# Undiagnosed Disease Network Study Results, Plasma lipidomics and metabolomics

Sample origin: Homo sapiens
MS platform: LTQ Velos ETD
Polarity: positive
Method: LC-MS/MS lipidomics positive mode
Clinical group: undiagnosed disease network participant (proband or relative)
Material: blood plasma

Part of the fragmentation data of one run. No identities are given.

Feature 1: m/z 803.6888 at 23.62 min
184.0131:100; 185.0299:25; 186.0266:7; 198.0938:2; 743.5318:1; 747.4903:4; 760.6263:1; 784.6893:8; 785.6479:23

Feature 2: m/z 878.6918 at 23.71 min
183.9834:100; 184.9700:17; 185.9464:4; 526.2513:5; 527.2433:11; 528.2261:3; 542.2741:2; 590.3586:2; 591.4664:4; 695.5273:2; 818.5276:3; 819.5051:3; 860.5301:3; 861.5165:4

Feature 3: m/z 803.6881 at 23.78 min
184.0286:100; 185.0222:23; 186.1153:6; 784.7731:7; 785.6530:20

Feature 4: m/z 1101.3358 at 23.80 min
149.0451:3; 163.0600:7; 207.0319:2; 207.0697:5; 208.0685:2; 223.0634:8; 225.0455:2; 237.0792:100; 238.0798:36; 239.0756:20; 240.0779:3; 311.0980:5; 312.0994:2; 313.0951:2

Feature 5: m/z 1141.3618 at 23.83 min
460.8375:25; 551.5804:65; 618.4423:23; 633.3533:23; 820.6074:83; 840.5306:28; 879.7999:26; 900.7293:63; 965.8961:32; 1053.4298:100; 1059.6316:44; 1083.1592:48; 1097.2104:22; 1098.2708:22

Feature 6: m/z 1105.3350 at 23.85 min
149.0450:4; 163.0604:6; 207.0690:5; 209.0655:3; 223.0640:7; 224.0645:3; 225.0574:4; 237.0792:100; 238.0797:47; 239.0756:51; 240.0769:14; 241.0719:3; 311.0966:5; 312.0981:3

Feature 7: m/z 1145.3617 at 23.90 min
640.7486:77; 696.7599:24; 810.6074:100; 824.6463:92; 825.6951:58; 957.0155:48; 983.9006:46; 1060.7319:70; 1068.3015:55; 1087.0187:89; 1102.8110:35; 1104.9996:45; 1109.8754:27; 1128.0106:38

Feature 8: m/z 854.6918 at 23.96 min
184.0074:100; 184.9763:10; 186.0216:4; 567.5278:1; 671.7161:1; 794.4908:4; 795.5778:6; 835.8610:1; 836.7221:2

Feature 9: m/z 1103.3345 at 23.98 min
237.0510:5; 238.0042:1; 311.0446:3; 757.6651:2; 758.4924:4; 774.3741:2; 830.3876:2; 831.5892:2; 832.3571:4; 960.5247:2; 1045.9268:2; 1053.3191:21; 1054.2220:100; 1074.0037:2

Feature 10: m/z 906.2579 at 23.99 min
149.0447:43; 184.0730:35; 221.0841:73; 225.0426:34; 239.0948:20; 281.0509:54; 285.0093:24; 299.0612:35; 341.0172:86; 355.0695:100; 359.0281:56; 400.9839:21; 415.0364:17; 429.0880:30

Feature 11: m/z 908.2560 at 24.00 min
149.0446:67; 221.0841:100; 225.0425:51; 281.0507:58; 285.0092:33; 299.0613:41; 341.0172:79; 342.0177:37; 343.0153:43; 355.0695:94; 356.0700:44; 357.0668:51; 359.0280:54; 361.0260:28

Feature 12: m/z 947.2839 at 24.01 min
399.3350:21; 649.5994:23; 705.5352:24; 715.7618:42; 732.7297:23; 837.7614:37; 887.3427:22; 889.4163:42; 897.7599:51; 906.1544:21; 911.8411:100; 914.4957:63; 928.8676:93; 929.6741:62
